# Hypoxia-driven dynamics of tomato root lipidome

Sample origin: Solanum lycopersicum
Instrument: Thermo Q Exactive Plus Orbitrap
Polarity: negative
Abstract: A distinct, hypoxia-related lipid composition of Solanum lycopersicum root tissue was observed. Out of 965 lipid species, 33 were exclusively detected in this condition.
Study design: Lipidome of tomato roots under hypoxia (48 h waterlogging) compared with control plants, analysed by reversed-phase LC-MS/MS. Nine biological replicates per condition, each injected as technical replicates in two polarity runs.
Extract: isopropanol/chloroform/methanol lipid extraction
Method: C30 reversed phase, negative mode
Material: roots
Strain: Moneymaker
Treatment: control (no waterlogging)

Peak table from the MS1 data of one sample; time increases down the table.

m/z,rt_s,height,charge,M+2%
157.8999,1735,1.1e5,-,-
251.8852,1735,1.1e5,-,-
210.9159,1735,1.0e5,-,-
127.0364,1735,1.0e5,-,-
135.8936,1735,9.1e4,-,-
163.8889,1735,9.1e4,-,-
193.8542,1735,8.8e4,-,-
144.8966,1735,8.4e4,-,-
333.8563,1735,8.1e4,-,-
184.8579,1735,7.8e4,-,-
192.8555,1735,7.4e4,-,-
296.8933,1735,7.3e4,-,-
546.1913,1735,7.1e4,-,-
177.8836,1735,7.0e4,-,-
143.8978,1735,6.8e4,-,-
162.8415,1735,6.6e4,-,-
180.8832,1735,6.1e4,-,-
181.9887,1735,6.0e4,-,-
178.8875,1735,5.3e4,-,-
663.6666,1735,5.3e4,-,-
115.0023,1735,5.2e4,-,-
284.8671,1736,5.1e5,-,-
288.8650,1736,4.9e5,-,-
287.8662,1736,4.9e5,-,-
232.9864,1736,2.7e5,-,-
212.8454,1736,1.7e5,-,-
255.8761,1736,1.1e5,-,-
252.8771,1736,1.1e5,-,-
523.5095,1736,8.8e4,-,-
196.8539,1736,8.7e4,-,-
495.4785,1736,8.6e4,-,-
551.5412,1736,8.5e4,-,-
355.0737,1736,7.6e4,-,-
257.8764,1736,7.3e4,-,-
433.3687,1736,6.9e4,-,-
677.6816,1736,6.7e4,-,-
537.5253,1736,6.6e4,-,-
425.4002,1736,6.4e4,-,-
565.5565,1736,6.4e4,-,-
607.6037,1736,5.7e4,-,-
621.6190,1736,5.7e4,-,-
289.8663,1738,3.2e5,-,-
520.9100,1738,9.0e4,-,-
223.0456,1741,1.2e5,-,-
146.9223,1741,6.8e4,-,-
151.0390,1743,6.1e4,-,-
795.7604,1744,4.9e5,1,-
179.0553,1744,7.3e4,-,-
112.9977,1748,9.7e4,-,-
116.9195,1749,2.8e5,-,-
113.0231,1749,2.8e5,-,-
112.9456,1752,1.9e5,-,-
809.7761,1756,1.5e5,-,-
177.0396,1756,6.4e4,-,-
116.9195,1757,3.0e5,-,-
112.9804,1757,2.2e5,-,-
113.0237,1759,2.4e5,-,-
112.9802,1764,2.3e5,-,-
467.4470,1765,7.6e4,-,-
254.8754,1765,6.9e4,-,-
181.8563,1765,5.3e4,-,-
286.8654,1767,3.0e5,-,-
292.8679,1767,3.0e5,-,-
180.8550,1767,1.0e5,-,-
705.7129,1767,5.8e4,-,-
259.8157,1769,7.2e4,-,-
453.4315,1770,6.9e4,-,-
481.4627,1772,7.5e4,-,-
249.0863,1772,5.5e4,-,-
339.2000,1772,5.4e4,-,-
837.8070,1777,3.3e5,1,-
117.9350,1777,2.5e5,-,-
183.0655,1777,7.4e4,-,-
521.4366,1777,5.8e4,-,-
112.9803,1782,2.0e5,-,-
121.0282,1783,3.7e5,-,-
117.9350,1783,2.6e5,-,-
112.9449,1783,2.0e5,-,-
309.2074,1785,8.2e4,-,-
112.9802,1795,2.2e5,-,-
416.2276,1796,2.3e5,-,-
112.9461,1798,1.6e5,-,-
325.1845,1801,7.0e4,-,-
439.4156,1803,6.1e4,-,-
113.0230,1804,2.9e5,-,-
152.0342,1804,1.5e5,-,-
509.4938,1811,6.6e4,-,-
112.9449,1816,2.1e5,-,-
165.9781,1816,8.0e4,-,-
138.0185,1817,4.4e5,-,-
112.9805,1817,2.2e5,-,-
162.0187,1817,1.5e5,-,-
163.1116,1817,7.1e4,-,-
369.1938,1817,6.2e4,-,-
113.0227,1819,3.2e5,-,-
367.9066,1819,1.8e5,-,-
112.9977,1819,8.9e4,-,-
295.1816,1819,8.5e4,-,-
311.1688,1819,6.8e4,-,-
299.9192,1820,5.2e5,1,-
